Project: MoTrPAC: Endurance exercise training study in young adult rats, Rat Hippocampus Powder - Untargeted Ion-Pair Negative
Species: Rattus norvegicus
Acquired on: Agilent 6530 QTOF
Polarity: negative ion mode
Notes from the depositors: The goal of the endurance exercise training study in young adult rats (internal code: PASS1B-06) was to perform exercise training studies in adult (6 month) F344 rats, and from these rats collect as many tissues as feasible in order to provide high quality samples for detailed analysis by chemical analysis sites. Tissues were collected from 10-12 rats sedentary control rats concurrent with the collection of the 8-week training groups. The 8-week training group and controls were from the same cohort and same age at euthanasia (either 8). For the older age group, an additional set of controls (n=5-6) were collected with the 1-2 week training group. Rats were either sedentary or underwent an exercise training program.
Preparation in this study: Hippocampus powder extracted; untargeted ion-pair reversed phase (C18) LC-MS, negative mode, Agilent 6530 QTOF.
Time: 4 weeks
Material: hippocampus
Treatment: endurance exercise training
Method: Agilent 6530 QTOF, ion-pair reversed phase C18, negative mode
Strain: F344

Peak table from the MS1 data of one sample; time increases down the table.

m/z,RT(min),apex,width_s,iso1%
669.447,16.78,9.9e2,58,-
544.281,16.80,2.6e3,26,35
850.530,16.80,1.4e3,35,-
1076.500,16.80,1.1e3,41,-
458.331,16.82,1.6e3,6,-
873.573,16.82,1.2e3,26,-
923.863,16.82,1.0e3,8,-
733.621,16.83,2.7e3,12,-
917.550,16.83,1.2e3,13,-
1062.018,16.85,2.3e3,9,-
933.543,16.85,1.5e3,45,-
703.591,16.85,1.0e3,15,-
736.524,16.87,1.5e3,23,49
1094.518,16.87,1.4e3,7,-
812.590,16.87,1.1e3,9,-
888.575,16.87,9.9e2,8,-
1083.024,16.88,1.9e3,10,-
880.521,16.88,1.5e3,46,-
848.523,16.88,1.2e3,19,-
888.565,16.88,1.1e3,15,-
1161.475,16.88,1.0e3,32,-
1045.504,16.90,2.7e3,59,-
484.278,16.90,1.7e3,10,-
915.529,16.90,1.2e3,21,-
898.514,16.90,1.0e3,12,-
819.591,16.92,3.0e3,19,63
766.557,16.92,1.5e3,24,-
965.500,16.92,1.2e3,7,-
830.520,16.92,1.0e3,11,-
595.995,16.92,9.6e2,33,-
1054.231,16.93,1.5e3,8,-
743.646,16.93,1.3e3,11,-
1018.012,16.95,3.1e3,10,115
494.297,16.95,2.2e3,17,38
820.579,16.95,1.3e3,5,-
613.384,16.95,1.2e3,11,-
638.983,16.95,1.1e3,20,-
1019.504,16.97,1.5e3,20,-
903.468,16.97,1.4e3,7,116
859.523,16.97,1.3e3,13,-
929.535,16.97,1.1e3,18,-
879.520,16.98,1.6e3,31,-
639.399,16.98,1.1e3,19,-
428.250,17.00,2.5e3,11,40
510.254,17.00,2.4e3,11,35
359.295,17.00,2.2e3,6,-
820.632,17.00,1.2e3,5,-
832.554,17.00,1.1e3,29,-
759.475,17.00,1.1e3,5,-
529.273,17.02,4.3e3,11,30
465.176,17.02,2.5e3,8,-
614.251,17.02,2.0e3,8,48
753.524,17.02,1.8e3,8,75
538.198,17.02,1.7e3,11,-
750.547,17.02,9.8e2,16,76
649.527,17.03,3.9e3,8,54
1029.875,17.03,3.8e3,13,71
613.560,17.03,3.4e3,9,55
895.770,17.03,3.2e3,7,78
617.226,17.03,2.4e3,8,-
652.503,17.03,2.4e3,7,-
886.579,17.03,1.8e3,21,-
734.508,17.03,1.7e3,10,70
507.279,17.03,1.7e3,12,-
620.201,17.03,1.6e3,8,-
611.278,17.03,1.4e3,11,-
1014.810,17.03,1.4e3,7,-
873.781,17.03,1.4e3,5,64
1014.854,17.03,1.1e3,9,-
1042.844,17.03,1.1e3,6,-
1089.837,17.03,9.7e2,9,74
535.223,17.05,3.6e3,10,25
425.275,17.05,3.4e3,9,42
756.499,17.05,2.6e3,7,51
431.226,17.05,2.1e3,9,-
653.505,17.05,2.0e3,5,-
699.228,17.05,1.3e3,5,-
732.531,17.05,1.1e3,7,-
836.539,17.05,1.1e3,26,-
874.571,17.05,1.0e3,10,-
731.535,17.07,1.5e3,7,-
931.757,17.07,1.1e3,31,-
959.468,17.08,1.8e3,10,-
958.628,17.08,1.5e3,17,115
696.253,17.08,1.4e3,10,-
947.970,17.10,2.1e3,10,90
957.977,17.10,1.5e3,15,-
850.557,17.10,1.1e3,7,-
773.658,17.12,1.0e3,9,-
955.970,17.12,9.8e2,29,-
309.280,17.13,4.4e3,7,34
959.963,17.13,1.3e3,5,-
931.533,17.13,1.1e3,19,-
889.523,17.13,1.1e3,15,-
910.643,17.13,1.0e3,37,-
1106.038,17.15,2.4e3,11,-
394.258,17.15,2.0e3,5,-
725.623,17.15,1.7e3,20,-
957.475,17.15,1.5e3,12,-
572.313,17.15,1.4e3,8,-
978.914,17.15,1.2e3,4,-
832.665,17.15,1.0e3,37,-
901.592,17.15,1.0e3,45,-
564.346,17.17,1.8e3,6,-
937.479,17.17,1.7e3,14,93
391.285,17.17,1.4e3,7,-
916.592,17.17,1.3e3,19,-
941.601,17.17,1.1e3,29,-
1137.514,17.18,2.9e3,10,97
1105.037,17.18,2.4e3,10,120
766.552,17.18,1.3e3,6,-
1139.018,17.18,1.1e3,8,-
1158.999,17.20,3.7e3,11,105
782.542,17.20,1.6e3,18,74
837.559,17.20,1.5e3,32,-
1180.001,17.20,1.2e3,11,121
879.654,17.20,1.1e3,32,-
1115.018,17.20,1.0e3,8,121
964.494,17.20,9.8e2,34,-
957.631,17.22,2.2e3,29,-
958.621,17.22,2.0e3,13,-
1138.514,17.22,1.9e3,10,39
835.534,17.22,1.3e3,30,-
446.332,17.23,2.5e3,7,38
1158.514,17.23,1.0e3,7,-
861.631,17.25,1.5e3,24,-
847.561,17.25,1.4e3,17,-
904.568,17.25,9.7e2,12,-
409.311,17.27,3.0e3,9,-
713.618,17.28,1.6e3,16,-
741.648,17.30,3.0e3,45,-
472.347,17.30,2.5e3,8,30
857.532,17.30,9.9e2,10,-
761.582,17.32,4.2e3,57,-
881.638,17.32,3.3e3,39,-
945.574,17.32,1.3e3,19,-
865.497,17.32,1.0e3,7,-
863.489,17.33,2.8e3,7,-
1130.482,17.33,1.7e3,60,65
842.575,17.33,1.6e3,39,-
814.531,17.33,1.5e3,15,-
1077.037,17.33,1.4e3,17,-
652.597,17.35,3.5e3,28,-
847.557,17.35,1.6e3,6,-
1087.025,17.35,1.5e3,8,66
850.565,17.35,1.4e3,11,-
814.551,17.35,1.2e3,11,-
337.236,17.35,9.7e2,11,-
943.585,17.37,2.7e3,28,-
427.321,17.37,1.9e3,9,-
774.585,17.37,1.7e3,8,-
734.618,17.37,1.5e3,26,-
862.629,17.37,1.5e3,38,-
962.538,17.37,1.3e3,14,-
726.622,17.37,9.6e2,25,-
701.594,17.38,2.6e3,19,-
780.565,17.38,2.5e3,15,-
896.630,17.38,2.0e3,15,-
835.544,17.38,1.4e3,10,-
1077.538,17.38,1.3e3,10,-
1097.035,17.38,9.6e2,21,73
778.586,17.40,1.3e3,11,-
925.563,17.40,1.2e3,35,-
841.576,17.42,3.2e3,38,-
1098.483,17.42,1.0e3,13,-
839.490,17.43,4.0e3,7,60
746.615,17.43,3.2e3,26,-
864.597,17.43,2.7e3,29,-
59.015,17.45,4.4e3,31,-
942.585,17.45,3.1e3,24,-
954.653,17.45,1.7e3,40,-
706.554,17.47,3.6e3,18,-
748.607,17.47,1.3e3,22,-
670.629,17.48,2.9e3,27,-
801.613,17.48,2.6e3,29,69
736.522,17.48,1.7e3,31,-
627.573,17.48,1.7e3,6,-
